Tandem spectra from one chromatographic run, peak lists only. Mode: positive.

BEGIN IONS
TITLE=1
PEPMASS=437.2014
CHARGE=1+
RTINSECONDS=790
437.2008 75
344.1875 154
245.1175 84
229.1587 54
227.1067 40
120.0913 86
119.0879 999
86.0985 84
72.0828 91
70.0671 202
END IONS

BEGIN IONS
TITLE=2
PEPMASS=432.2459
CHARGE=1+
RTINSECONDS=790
344.1873 214
245.1175 101
230.1175 36
229.1586 65
227.1066 47
120.0912 94
119.0879 999
86.0985 88
72.0827 92
70.0671 193
END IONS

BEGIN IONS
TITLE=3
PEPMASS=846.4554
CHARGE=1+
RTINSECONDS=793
344.1873 285
245.1175 123
227.1066 161
199.1113 93
183.1525 88
120.0832 120
119.0879 90
86.0985 281
72.0827 179
70.0671 999
END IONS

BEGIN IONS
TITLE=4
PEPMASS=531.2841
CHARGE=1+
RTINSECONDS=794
437.2010 233
415.2186 144
344.1876 476
245.1176 172
229.1588 144
227.1067 154
119.0879 999
86.0985 241
72.0828 227
70.0671 599
END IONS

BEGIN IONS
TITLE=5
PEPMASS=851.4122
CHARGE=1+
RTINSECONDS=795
437.2010 310
344.1874 299
245.1175 115
227.1067 176
135.0830 104
120.0832 121
119.0879 414
86.0985 292
72.0827 173
70.0671 999
END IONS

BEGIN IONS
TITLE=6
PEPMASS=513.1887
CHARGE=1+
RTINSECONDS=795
437.2009 201
415.2186 146
344.1874 190
245.1176 62
229.1587 61
120.0912 124
119.0879 999
86.0985 96
72.0827 90
70.0671 224
END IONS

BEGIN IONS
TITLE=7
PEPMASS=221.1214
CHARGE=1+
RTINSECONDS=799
221.1211 159
135.0829 87
133.0672 77
120.0912 91
119.0879 999
116.9883 49
115.0413 43
98.9775 116
85.0304 102
70.0670 51
END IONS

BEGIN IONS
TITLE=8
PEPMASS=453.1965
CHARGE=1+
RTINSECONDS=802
344.1875 179
245.1177 46
229.1588 53
227.1067 52
133.0674 54
120.0913 94
119.0880 999
86.0985 95
72.0828 184
70.0671 265
END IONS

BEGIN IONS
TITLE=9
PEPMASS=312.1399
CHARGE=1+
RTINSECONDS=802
266.1336 51
245.1177 39
230.1176 41
229.1588 66
133.0674 209
120.0913 96
119.0880 999
86.0985 57
72.0828 96
70.0671 124
END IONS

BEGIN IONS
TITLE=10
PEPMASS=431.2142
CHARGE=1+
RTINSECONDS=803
344.1878 644
245.1178 140
230.1177 106
229.1589 166
227.1069 138
133.0674 161
119.0881 999
86.0986 220
72.0828 367
70.0671 559
END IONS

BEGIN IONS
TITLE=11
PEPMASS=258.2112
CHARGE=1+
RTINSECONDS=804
229.1588 151
149.0261 86
133.0673 301
132.1044 153
120.0913 99
119.0880 999
86.0985 310
72.0828 198
70.0671 284
57.0717 106
END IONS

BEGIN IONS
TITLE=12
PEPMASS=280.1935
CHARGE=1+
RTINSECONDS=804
266.1336 89
229.1588 156
149.0262 98
133.0674 137
120.0913 98
119.0880 999
86.0986 244
72.0828 191
70.0671 321
57.0717 91
END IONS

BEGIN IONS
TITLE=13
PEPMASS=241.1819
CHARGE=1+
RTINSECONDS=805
229.1588 197
149.0261 113
120.0913 101
119.0880 999
104.9946 98
98.9776 87
86.0985 221
72.0828 149
70.0671 336
57.0717 105
END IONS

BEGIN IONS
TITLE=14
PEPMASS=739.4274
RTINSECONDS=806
344.1876 295
245.1176 83
229.1588 113
227.1067 154
199.1114 82
183.1526 68
120.0832 108
86.0985 283
72.0828 315
70.0671 999
END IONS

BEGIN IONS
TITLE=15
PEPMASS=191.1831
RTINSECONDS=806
149.0261 69
135.1194 135
134.9991 157
133.0371 47
119.0880 385
116.9883 519
98.9776 999
86.0985 52
70.0671 120
57.0717 55
END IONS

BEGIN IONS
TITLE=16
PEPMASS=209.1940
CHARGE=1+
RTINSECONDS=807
209.1939 237
149.0261 141
135.1194 391
119.0880 999
116.9883 330
98.9776 670
86.0985 133
72.0828 139
70.0671 333
57.0717 149
END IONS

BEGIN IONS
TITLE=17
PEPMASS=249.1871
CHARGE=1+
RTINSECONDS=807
241.1818 131
229.1588 211
209.1939 208
149.0262 130
119.0880 999
98.9776 121
86.0986 134
72.0828 156
70.0671 370
57.0717 152
END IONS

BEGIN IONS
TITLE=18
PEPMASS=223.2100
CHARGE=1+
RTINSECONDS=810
209.1939 509
191.1829 276
135.1194 999
121.1036 257
119.0880 846
107.0879 213
98.9776 374
83.0876 224
70.0671 274
57.0717 234
END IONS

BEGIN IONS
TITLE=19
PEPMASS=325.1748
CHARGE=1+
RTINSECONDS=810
245.1179 110
229.1589 185
149.0262 101
120.0914 92
120.0833 89
119.0881 999
98.9776 158
86.0986 168
72.0828 204
70.0672 365
END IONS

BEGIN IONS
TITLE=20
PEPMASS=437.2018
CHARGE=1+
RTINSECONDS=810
437.2014 72
344.1878 213
245.1178 98
230.1178 75
229.1589 129
120.0914 80
119.0881 999
86.0986 205
72.0828 230
70.0671 481
END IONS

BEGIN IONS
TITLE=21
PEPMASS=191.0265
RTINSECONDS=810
149.0261 66
135.1194 222
134.9990 154
121.1036 61
119.0880 343
116.9883 540
98.9776 999
83.0876 56
70.0671 83
57.0717 75
END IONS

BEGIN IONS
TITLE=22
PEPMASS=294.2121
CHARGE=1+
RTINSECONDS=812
229.1589 426
221.1213 385
149.0262 277
120.0833 346
119.0880 999
104.9946 282
98.9776 285
86.0986 321
72.0828 385
70.0671 731
END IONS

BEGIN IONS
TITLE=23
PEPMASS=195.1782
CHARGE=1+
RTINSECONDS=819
191.1828 52
139.1142 71
135.1193 150
135.0829 51
134.9989 67
120.0912 90
119.0878 999
116.9883 219
98.9775 419
57.0717 43
END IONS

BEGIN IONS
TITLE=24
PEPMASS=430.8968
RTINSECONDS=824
344.1877 175
245.1178 87
229.1589 112
210.9542 95
208.9571 153
119.0881 318
98.9865 999
86.0986 160
72.0828 143
70.0671 317
END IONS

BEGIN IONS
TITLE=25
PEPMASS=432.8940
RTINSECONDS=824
344.1877 151
245.1177 74
229.1588 92
210.9542 95
208.9571 140
119.0880 294
98.9864 999
86.0986 115
72.0828 107
70.0671 232
END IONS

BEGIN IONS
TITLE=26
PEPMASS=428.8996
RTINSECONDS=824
344.1876 110
229.1588 68
210.9541 80
208.9570 138
119.0880 297
98.9864 999
86.0985 105
75.0016 71
72.0828 95
70.0671 209
END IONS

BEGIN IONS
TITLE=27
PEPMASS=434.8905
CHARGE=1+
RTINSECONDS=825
344.1877 120
229.1588 74
210.9541 90
208.9571 139
119.0880 330
98.9864 999
86.0986 100
75.0016 71
72.0828 85
70.0671 204
END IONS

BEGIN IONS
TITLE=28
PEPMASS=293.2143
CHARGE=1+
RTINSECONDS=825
293.2140 113
229.1588 123
210.9541 245
208.9571 406
149.0262 116
133.0674 134
119.0880 618
98.9864 999
86.0986 107
70.0671 191
END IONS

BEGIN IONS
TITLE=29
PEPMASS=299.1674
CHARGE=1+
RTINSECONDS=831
278.1882 135
277.1848 895
236.1769 128
235.1736 999
179.1100 134
133.0674 194
119.0880 342
98.9776 155
70.0671 154
57.0717 246
END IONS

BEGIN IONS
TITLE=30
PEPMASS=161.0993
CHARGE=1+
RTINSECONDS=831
161.0989 564
149.0260 47
134.9989 126
133.0672 45
133.0370 47
119.0878 65
119.0213 74
116.9882 476
98.9775 999
56.9666 81
END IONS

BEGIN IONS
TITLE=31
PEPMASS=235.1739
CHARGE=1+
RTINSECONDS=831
235.1735 999
225.0470 216
221.1212 263
203.1104 120
161.0991 165
133.0673 245
119.0880 310
98.9776 264
70.0671 174
57.0717 198
END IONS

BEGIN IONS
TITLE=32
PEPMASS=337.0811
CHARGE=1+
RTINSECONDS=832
299.1672 330
299.0671 360
249.1895 437
229.1589 271
149.0262 257
133.0674 999
119.0880 792
116.9884 282
98.9776 762
70.0671 427
END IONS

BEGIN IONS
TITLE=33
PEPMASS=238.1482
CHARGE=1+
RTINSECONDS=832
236.1767 163
235.1733 999
225.0469 157
221.1211 171
179.1099 94
161.0990 121
133.0673 178
119.0879 108
70.0671 86
57.0717 170
END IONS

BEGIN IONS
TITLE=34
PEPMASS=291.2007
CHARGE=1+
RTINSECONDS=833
278.1879 171
277.1845 930
249.1891 114
236.1767 156
235.1733 999
179.1099 129
133.0673 186
119.0879 92
98.9775 87
57.0717 176
END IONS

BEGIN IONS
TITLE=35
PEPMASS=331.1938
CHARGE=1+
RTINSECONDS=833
299.1671 408
299.0671 484
291.2006 255
269.0033 254
249.1895 837
133.0674 999
119.0880 443
116.9884 245
98.9776 623
70.0671 310
END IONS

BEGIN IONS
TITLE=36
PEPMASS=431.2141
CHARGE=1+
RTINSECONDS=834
344.1878 614
245.1179 248
230.1178 246
229.1590 414
133.0675 821
119.0881 845
98.9865 263
86.0986 483
72.0828 397
70.0671 999
END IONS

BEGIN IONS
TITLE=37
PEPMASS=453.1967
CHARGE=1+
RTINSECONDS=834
453.1965 415
344.1877 611
269.0034 295
245.1178 260
229.1589 392
133.0675 659
119.0881 999
86.0986 483
72.0828 389
70.0672 990
END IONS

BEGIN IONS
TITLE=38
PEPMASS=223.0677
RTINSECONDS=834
223.0674 288
221.1210 999
203.1102 416
179.1098 360
161.0989 562
133.0672 483
119.0878 259
116.9882 185
98.9774 443
57.0716 503
END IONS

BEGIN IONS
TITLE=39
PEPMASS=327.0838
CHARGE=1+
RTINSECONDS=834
299.0668 96
291.2004 96
277.1846 602
249.1892 317
236.1768 118
235.1734 999
179.1099 223
133.0673 151
98.9775 128
57.0717 331
END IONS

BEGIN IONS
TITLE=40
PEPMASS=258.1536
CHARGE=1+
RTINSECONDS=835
258.1531 50
249.1891 133
236.1766 158
235.1732 999
225.0468 155
221.1211 160
179.1098 175
133.0672 95
119.0879 50
57.0717 195
END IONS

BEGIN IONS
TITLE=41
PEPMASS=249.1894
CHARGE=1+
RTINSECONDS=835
249.1892 270
236.1767 161
235.1733 999
225.0469 126
221.1211 210
179.1099 187
133.0673 77
119.0879 65
98.9775 67
57.0717 208
END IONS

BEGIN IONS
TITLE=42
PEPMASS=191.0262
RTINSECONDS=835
179.1098 107
165.0576 108
162.1022 125
161.0989 999
134.9989 104
133.1036 92
116.9882 427
105.0721 96
98.9775 835
57.0717 121
END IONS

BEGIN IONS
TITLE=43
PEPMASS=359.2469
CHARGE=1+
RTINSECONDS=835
344.1877 688
331.1941 480
240.2366 447
229.1590 572
149.0262 412
133.0675 429
119.0881 838
98.9776 999
86.0986 480
70.0671 938
END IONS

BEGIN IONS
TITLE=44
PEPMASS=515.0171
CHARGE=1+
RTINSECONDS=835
344.1877 507
269.0035 144
245.1178 222
230.1177 186
229.1589 352
227.1068 172
120.0833 149
86.0986 472
72.0828 361
70.0671 999
END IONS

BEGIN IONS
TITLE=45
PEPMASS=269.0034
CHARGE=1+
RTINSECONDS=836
258.1532 68
250.1926 49
249.1892 274
236.1768 140
235.1734 999
179.1100 230
119.0879 73
98.9775 65
70.0671 70
57.0717 285
END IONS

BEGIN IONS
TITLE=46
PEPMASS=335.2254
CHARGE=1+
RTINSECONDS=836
291.2008 270
250.1929 168
249.1895 999
240.2366 286
229.1590 186
149.0262 178
119.0881 497
98.9776 282
86.0986 152
70.0671 269
END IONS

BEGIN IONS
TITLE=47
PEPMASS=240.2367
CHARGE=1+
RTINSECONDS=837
240.2365 196
236.1769 148
235.1735 999
225.0470 69
221.1213 95
179.1100 174
149.0261 80
119.0880 309
70.0671 109
57.0717 186
END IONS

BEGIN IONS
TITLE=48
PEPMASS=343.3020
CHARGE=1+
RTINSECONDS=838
241.2400 68
240.2366 424
229.1590 111
149.0262 74
120.0914 104
119.0881 999
98.9776 99
86.0986 89
72.0828 67
70.0671 185
END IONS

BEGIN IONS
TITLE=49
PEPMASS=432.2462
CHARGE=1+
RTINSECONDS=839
344.1878 81
269.0033 38
245.1178 36
229.1589 64
120.0914 93
119.0880 999
98.9865 33
86.0986 83
72.0828 66
70.0671 154
END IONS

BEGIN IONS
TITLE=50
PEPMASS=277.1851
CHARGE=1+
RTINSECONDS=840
277.1849 115
240.2366 102
235.1736 172
149.0262 69
135.0831 75
120.0914 98
119.0881 999
107.0515 65
70.0671 90
57.0717 94
END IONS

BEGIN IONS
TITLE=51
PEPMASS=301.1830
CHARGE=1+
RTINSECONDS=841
301.1829 187
277.1849 140
269.0034 99
235.1736 140
167.0735 113
149.0626 139
119.0880 999
107.0515 149
70.0671 113
57.0717 105
END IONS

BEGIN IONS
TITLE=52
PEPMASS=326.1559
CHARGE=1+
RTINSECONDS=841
301.1829 173
229.1589 74
149.0626 70
149.0262 86
120.0914 93
119.0881 999
107.0515 99
98.9777 77
70.0672 120
57.0718 77
END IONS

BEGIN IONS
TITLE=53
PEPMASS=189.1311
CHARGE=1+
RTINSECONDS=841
167.0734 579
161.0991 214
149.0625 335
149.0261 62
134.9990 157
119.0880 312
116.9883 526
107.0514 256
98.9776 999
57.0717 68
END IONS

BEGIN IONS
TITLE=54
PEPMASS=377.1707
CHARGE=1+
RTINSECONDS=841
344.1878 155
335.1590 464
280.1496 151
229.1589 132
185.0745 107
149.0262 106
119.0881 999
86.0986 129
72.0828 104
70.0672 252
END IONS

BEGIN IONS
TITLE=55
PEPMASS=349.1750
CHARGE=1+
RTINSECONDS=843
336.1624 163
335.1590 897
301.1829 658
280.1496 180
229.1590 146
149.0626 197
119.0881 999
107.0515 321
86.0986 141
70.0672 251
END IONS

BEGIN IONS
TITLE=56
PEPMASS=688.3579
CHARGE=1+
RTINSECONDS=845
344.1877 208
335.1564 159
229.1588 145
211.1481 155
183.1527 189
105.0722 159
89.0619 182
86.0986 375
72.0828 233
70.0671 999
END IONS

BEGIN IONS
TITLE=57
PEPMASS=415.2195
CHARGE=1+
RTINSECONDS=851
344.1877 140
269.0034 110
229.1589 170
186.9989 97
149.0262 121
119.0880 999
104.9946 105
86.0986 147
72.0828 112
70.0671 342
END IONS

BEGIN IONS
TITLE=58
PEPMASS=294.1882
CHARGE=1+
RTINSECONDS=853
294.1877 419
277.1846 943
276.1769 849
261.1532 939
235.1735 999
149.0261 356
119.0880 967
98.9776 376
70.0671 434
57.0717 454
END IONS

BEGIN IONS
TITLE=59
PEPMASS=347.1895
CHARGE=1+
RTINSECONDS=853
276.1770 259
269.0033 311
261.1533 439
243.1400 278
229.1589 341
149.0262 284
119.0880 999
98.9776 319
86.0986 281
70.0671 581
END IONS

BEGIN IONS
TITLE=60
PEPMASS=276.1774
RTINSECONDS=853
276.1769 658
263.1691 172
261.1531 521
243.1399 346
235.1735 999
149.0261 191
119.0880 431
98.9775 168
70.0671 198
57.0717 307
END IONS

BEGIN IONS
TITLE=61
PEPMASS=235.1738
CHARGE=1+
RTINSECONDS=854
235.1735 999
219.1056 263
161.0991 156
149.0261 226
119.0880 369
116.9883 179
104.9946 293
98.9776 395
70.0671 311
57.0717 356
END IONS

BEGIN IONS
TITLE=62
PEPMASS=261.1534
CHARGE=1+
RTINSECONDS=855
261.1532 550
243.1400 371
236.1769 168
235.1736 999
149.0261 149
119.0880 204
98.9776 153
70.0671 219
69.0355 169
57.0717 322
END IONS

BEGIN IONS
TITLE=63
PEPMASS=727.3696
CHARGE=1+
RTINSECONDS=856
374.1679 195
344.1876 161
229.1588 145
211.1480 173
183.1527 201
120.0832 114
116.0730 103
86.0985 379
72.0828 224
70.0671 999
END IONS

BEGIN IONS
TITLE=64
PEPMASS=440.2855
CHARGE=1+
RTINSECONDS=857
344.1878 380
269.0034 256
229.1589 417
211.1481 260
184.0769 936
119.0881 628
104.1093 834
86.0986 603
72.0828 294
70.0671 999
END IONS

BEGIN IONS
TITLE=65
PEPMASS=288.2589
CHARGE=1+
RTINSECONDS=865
249.1895 325
229.1588 261
175.0189 579
149.0262 749
119.0881 469
106.0886 999
98.9776 464
88.0779 539
70.0672 625
57.0718 548
END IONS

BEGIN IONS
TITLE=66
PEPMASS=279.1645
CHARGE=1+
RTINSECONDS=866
231.0824 346
229.1589 281
175.0189 674
149.0262 974
119.0881 390
106.0886 999
98.9776 423
88.0779 565
70.0672 540
57.0717 639
END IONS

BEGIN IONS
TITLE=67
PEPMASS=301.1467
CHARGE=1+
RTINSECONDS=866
301.1464 920
229.1588 322
175.0188 657
149.0262 999
119.0880 349
106.0886 762
98.9776 452
88.0779 447
70.0671 580
57.0717 650
END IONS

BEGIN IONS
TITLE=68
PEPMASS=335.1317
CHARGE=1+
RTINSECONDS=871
335.1315 999
269.0034 505
229.1589 474
186.9989 288
149.0262 868
98.9776 564
91.0564 596
86.0986 316
70.0671 692
57.0717 338
END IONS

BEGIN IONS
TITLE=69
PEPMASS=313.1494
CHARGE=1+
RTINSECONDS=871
301.1464 300
269.0034 460
229.1589 337
149.0262 851
133.0674 465
104.9947 364
98.9776 487
91.0565 999
70.0671 479
57.0717 328
END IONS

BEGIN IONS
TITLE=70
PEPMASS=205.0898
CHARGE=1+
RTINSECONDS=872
205.0897 42
163.0419 79
150.0294 72
149.0261 890
133.0673 36
116.9883 59
98.9776 122
92.0597 74
91.0564 999
57.0717 48
END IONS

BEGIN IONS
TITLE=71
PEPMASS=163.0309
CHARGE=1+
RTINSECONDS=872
150.0294 90
149.0260 999
134.9989 67
121.0308 73
119.0213 62
116.9882 258
98.9775 535
92.0597 61
91.0563 784
56.9666 49
END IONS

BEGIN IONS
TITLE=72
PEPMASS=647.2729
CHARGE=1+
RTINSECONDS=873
344.1879 226
336.1352 150
335.1314 662
269.0035 204
229.1589 226
120.0834 162
86.0986 510
72.0828 306
70.0672 999
64.9794 152
END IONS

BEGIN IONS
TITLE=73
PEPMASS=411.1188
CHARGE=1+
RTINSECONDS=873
359.2469 132
344.1878 91
336.1349 201
335.1315 999
269.0034 170
229.1590 156
149.0262 96
91.0564 361
86.0986 134
70.0672 257
END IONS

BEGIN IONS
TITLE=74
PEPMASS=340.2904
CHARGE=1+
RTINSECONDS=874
336.1347 195
335.1315 999
269.0034 80
229.1590 77
186.9989 56
149.0262 166
104.9947 54
98.9776 93
91.0565 335
70.0672 124
END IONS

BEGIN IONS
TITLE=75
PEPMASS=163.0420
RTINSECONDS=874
163.0418 80
150.0293 87
149.0260 999
134.9989 80
121.0307 74
119.0212 72
116.9882 304
98.9775 644
91.0563 686
56.9666 61
END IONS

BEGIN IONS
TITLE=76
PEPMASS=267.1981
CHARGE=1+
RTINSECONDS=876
267.1979 138
233.1942 236
229.1589 142
149.0262 999
104.9946 166
98.9776 226
95.0878 137
91.0565 596
70.0671 300
57.0717 237
END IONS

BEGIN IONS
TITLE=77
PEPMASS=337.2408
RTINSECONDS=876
337.2411 496
335.1312 461
301.1463 999
269.0032 368
229.1588 253
186.9988 214
149.0261 338
119.0880 240
98.9769 302
70.0665 295
END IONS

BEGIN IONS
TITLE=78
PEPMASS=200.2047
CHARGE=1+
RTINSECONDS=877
200.2046 160
163.0419 129
150.0294 81
149.0261 999
116.9883 161
104.9945 92
98.9776 349
91.0564 192
70.0671 69
57.0717 65
END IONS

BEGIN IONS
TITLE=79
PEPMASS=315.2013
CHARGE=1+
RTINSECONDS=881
315.2010 680
269.0034 751
261.1533 595
187.1153 999
151.1146 570
149.0262 832
104.9946 584
98.9776 633
70.0671 631
57.0717 652
END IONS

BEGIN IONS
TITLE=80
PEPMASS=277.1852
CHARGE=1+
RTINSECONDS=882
277.1848 999
269.0033 487
261.1533 412
235.1736 933
187.1153 502
149.0262 825
104.9946 525
98.9776 441
70.0671 565
57.0717 546
END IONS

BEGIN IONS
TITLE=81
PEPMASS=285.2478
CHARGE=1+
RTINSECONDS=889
269.0033 658
229.1589 657
149.0262 806
109.1035 474
104.9946 819
98.9776 544
95.0878 718
81.0720 646
70.0671 999
57.0717 619
END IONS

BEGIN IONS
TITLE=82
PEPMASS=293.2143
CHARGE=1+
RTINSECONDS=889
293.2141 999
269.0034 726
149.0262 873
109.1036 611
104.9946 895
98.9776 645
95.0878 792
81.0720 643
70.0671 759
57.0717 691
END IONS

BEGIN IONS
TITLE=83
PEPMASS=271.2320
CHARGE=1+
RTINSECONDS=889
271.2317 750
149.0262 958
109.1035 631
98.9776 657
95.0878 964
83.0877 552
81.0720 719
70.0671 999
69.0719 626
57.0717 739
END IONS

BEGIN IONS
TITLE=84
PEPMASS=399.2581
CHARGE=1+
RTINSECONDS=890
359.2469 360
269.0034 347
229.1589 438
199.0768 682
149.0262 517
119.0881 381
91.0596 350
86.0986 450
70.0672 999
57.0718 675
END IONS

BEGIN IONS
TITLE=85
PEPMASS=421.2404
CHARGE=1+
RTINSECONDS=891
421.2401 743
269.0034 504
229.1589 480
199.0768 858
186.9990 363
104.9946 380
101.0984 444
86.0986 356
70.0672 999
57.0718 864
END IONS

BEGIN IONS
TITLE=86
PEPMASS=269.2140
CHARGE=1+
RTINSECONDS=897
269.2136 999
149.0261 884
115.0890 535
104.9946 529
98.9776 470
95.0878 512
81.0719 401
71.0875 382
70.0671 740
57.0717 730
END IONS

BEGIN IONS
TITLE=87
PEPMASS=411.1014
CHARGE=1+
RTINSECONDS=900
411.1012 601
359.2467 443
285.0148 670
269.0033 544
229.1589 440
186.9989 359
104.9946 293
91.0596 999
73.0488 935
70.0671 735
END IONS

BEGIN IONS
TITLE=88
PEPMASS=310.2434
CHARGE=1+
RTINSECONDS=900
300.0673 272
299.0670 999
285.0150 264
283.0357 205
181.0893 267
149.0261 247
107.0514 210
104.9946 206
91.0595 279
73.0488 301
END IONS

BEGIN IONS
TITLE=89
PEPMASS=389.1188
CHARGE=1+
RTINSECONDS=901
359.2469 497
355.0765 407
285.0149 864
269.0036 571
229.1589 440
186.9990 414
149.0262 365
91.0596 999
73.0489 955
70.0672 653
END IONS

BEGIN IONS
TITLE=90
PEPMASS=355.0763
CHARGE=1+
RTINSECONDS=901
355.0764 465
315.1988 999
299.0671 871
285.0149 691
269.0034 603
149.0262 431
107.0515 335
91.0596 738
73.0489 761
70.0672 490
END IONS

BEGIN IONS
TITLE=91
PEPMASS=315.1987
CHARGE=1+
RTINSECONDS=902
315.1988 999
299.0672 976
269.0034 709
186.9989 500
181.0894 949
149.0626 440
107.0515 750
104.9946 617
73.0489 372
70.0671 491
END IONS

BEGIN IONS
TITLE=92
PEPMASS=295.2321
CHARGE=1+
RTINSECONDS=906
277.2213 821
149.0262 999
104.9947 654
98.9776 655
95.0878 786
93.0722 735
81.0720 829
71.0876 970
70.0671 783
57.0717 655
END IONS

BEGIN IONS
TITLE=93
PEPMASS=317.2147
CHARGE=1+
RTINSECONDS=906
309.2093 845
277.2213 682
269.0034 999
186.9990 739
149.0262 647
104.9947 910
93.0722 694
81.0720 653
71.0876 835
70.0671 929
END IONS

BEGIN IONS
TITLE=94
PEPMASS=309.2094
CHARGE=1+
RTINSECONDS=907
309.2093 999
277.2212 343
269.0034 546
229.1590 330
186.9990 329
149.0262 398
104.9947 504
93.0722 295
71.0876 327
70.0672 456
END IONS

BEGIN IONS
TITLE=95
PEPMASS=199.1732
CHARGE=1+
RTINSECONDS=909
186.9990 118
149.0262 228
134.9991 153
133.0372 127
116.9884 514
111.1193 435
104.9947 291
98.9777 999
70.0671 205
69.0719 191
END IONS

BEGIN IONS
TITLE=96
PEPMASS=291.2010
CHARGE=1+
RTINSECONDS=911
291.2007 436
276.1769 236
269.0034 282
249.1894 999
149.0262 276
104.9946 304
95.0878 284
81.0720 229
70.0671 291
57.0717 225
END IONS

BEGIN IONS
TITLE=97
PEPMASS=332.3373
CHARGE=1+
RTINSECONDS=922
332.3371 614
269.0033 999
229.1589 442
186.9990 741
149.0262 446
104.9946 609
98.9776 311
91.0564 396
70.0671 668
57.0717 315
END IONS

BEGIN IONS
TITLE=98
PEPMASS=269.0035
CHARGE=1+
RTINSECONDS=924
269.0032 572
235.1223 999
186.9989 377
185.0331 418
167.0222 368
149.0261 490
104.9946 876
95.0877 469
70.0671 687
57.0717 399
END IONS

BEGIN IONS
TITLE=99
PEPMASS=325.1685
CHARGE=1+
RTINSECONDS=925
325.1682 243
318.2039 227
317.2018 999
299.1907 209
235.1223 875
185.0331 627
169.0379 548
167.0222 470
153.0426 337
151.0269 329
END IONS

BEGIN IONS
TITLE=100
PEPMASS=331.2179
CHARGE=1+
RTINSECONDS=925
325.1680 176
318.2039 231
317.2018 999
299.1906 235
235.1222 829
185.0330 573
169.0378 542
167.0221 452
153.0426 300
151.0269 287
END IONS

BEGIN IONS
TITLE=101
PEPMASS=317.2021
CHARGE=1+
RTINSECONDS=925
317.2015 999
299.1904 232
251.1172 144
235.1220 737
185.0329 433
171.0170 113
169.0377 405
167.0220 351
153.0425 231
151.0268 242
END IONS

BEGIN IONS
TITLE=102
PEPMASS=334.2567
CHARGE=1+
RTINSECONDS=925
318.2034 207
317.2013 999
299.1902 259
251.1170 178
235.1219 913
185.0328 687
169.0376 604
167.0219 572
153.0424 362
151.0267 380
END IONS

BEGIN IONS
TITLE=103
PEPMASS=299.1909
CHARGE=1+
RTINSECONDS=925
299.1901 313
251.1170 177
236.1231 146
235.1218 999
217.1110 139
185.0327 483
169.0376 439
167.0219 380
153.0423 262
151.0267 268
END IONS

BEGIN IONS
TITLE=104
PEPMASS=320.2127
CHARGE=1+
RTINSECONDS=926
318.2032 247
317.2011 999
299.1902 279
251.1169 169
235.1217 885
185.0327 641
169.0375 571
167.0219 530
153.0423 333
151.0267 364
END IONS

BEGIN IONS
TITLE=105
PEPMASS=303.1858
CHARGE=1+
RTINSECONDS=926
303.1852 145
299.1901 359
251.1169 184
235.1217 999
217.1109 169
185.0327 564
169.0375 522
167.0218 470
153.0423 322
151.0267 338
END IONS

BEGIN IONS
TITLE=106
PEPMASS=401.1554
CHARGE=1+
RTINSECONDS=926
401.1553 420
377.1551 211
359.1444 218
325.1683 458
304.1881 208
303.1860 999
269.0033 283
229.1588 217
186.9989 237
70.0671 287
END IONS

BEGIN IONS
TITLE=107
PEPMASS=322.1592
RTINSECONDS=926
318.2030 248
317.2010 999
299.1900 315
251.1169 165
235.1217 870
185.0326 604
169.0374 550
167.0218 526
153.0423 321
151.0267 356
END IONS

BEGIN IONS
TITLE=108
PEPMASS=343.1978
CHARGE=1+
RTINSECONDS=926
325.1673 289
318.2031 241
317.2010 999
299.1900 304
235.1217 983
185.0326 877
169.0374 792
167.0218 750
153.0423 460
151.0267 490
END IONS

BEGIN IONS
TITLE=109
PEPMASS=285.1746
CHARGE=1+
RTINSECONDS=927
251.1168 199
235.1217 999
233.1060 172
217.1109 214
185.0326 438
171.0167 146
169.0374 401
167.0218 436
153.0423 229
151.0266 311
END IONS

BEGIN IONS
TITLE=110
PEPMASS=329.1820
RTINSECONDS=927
325.1675 219
318.2032 227
317.2011 999
299.1902 289
235.1218 819
185.0327 537
169.0375 478
167.0219 450
153.0423 275
151.0267 315
END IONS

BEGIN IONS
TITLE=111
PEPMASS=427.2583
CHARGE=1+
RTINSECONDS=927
427.2591 273
401.1550 850
377.1553 617
359.1443 488
325.1682 469
303.1860 999
269.0034 450
229.1588 302
89.0619 282
70.0671 539
END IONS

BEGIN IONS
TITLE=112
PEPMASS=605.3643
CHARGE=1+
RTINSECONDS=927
401.1556 246
303.1860 516
269.0033 714
186.9989 576
133.0885 672
104.9946 580
89.0619 860
86.0986 414
70.0671 999
64.9793 251
END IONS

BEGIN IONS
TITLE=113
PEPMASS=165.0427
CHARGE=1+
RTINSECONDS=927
149.0259 191
134.9989 149
133.0370 134
121.0153 66
119.0212 252
116.9882 557
104.9945 109
101.0105 90
98.9775 999
70.0670 65
END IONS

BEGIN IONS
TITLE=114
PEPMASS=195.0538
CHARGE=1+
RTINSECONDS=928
186.9988 84
185.0330 105
169.0378 104
167.0220 98
149.0260 116
134.9990 145
116.9883 489
104.9945 185
98.9775 999
70.0670 137
END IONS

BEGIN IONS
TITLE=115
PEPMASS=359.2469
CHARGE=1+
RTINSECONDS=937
359.2467 565
332.3370 447
275.1579 384
269.0034 512
257.1471 695
229.1589 454
227.2048 787
186.9990 383
105.0722 999
70.0671 777
END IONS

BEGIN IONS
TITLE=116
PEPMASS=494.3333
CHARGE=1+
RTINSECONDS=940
269.0033 534
229.1589 380
227.2048 999
186.9990 463
184.0769 707
133.0886 455
104.9946 419
104.1093 743
89.0619 472
70.0671 838
END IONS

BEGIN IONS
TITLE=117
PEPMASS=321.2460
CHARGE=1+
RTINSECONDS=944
321.2473 475
269.0034 822
229.1589 496
186.9989 705
133.0885 455
104.9946 629
89.0619 468
71.0876 517
70.0671 999
57.0717 434
END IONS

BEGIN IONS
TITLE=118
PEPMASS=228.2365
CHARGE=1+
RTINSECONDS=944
228.2364 999
149.0262 195
104.9946 353
98.9776 264
97.1034 232
83.0877 247
71.0876 247
70.0671 358
69.0719 195
57.0717 254
END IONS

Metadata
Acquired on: Q Exactive
Preparation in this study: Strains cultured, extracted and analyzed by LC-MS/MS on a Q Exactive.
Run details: run type: pooled QC
Study: Tiny Earth JGI strains Batch 1
MassIVE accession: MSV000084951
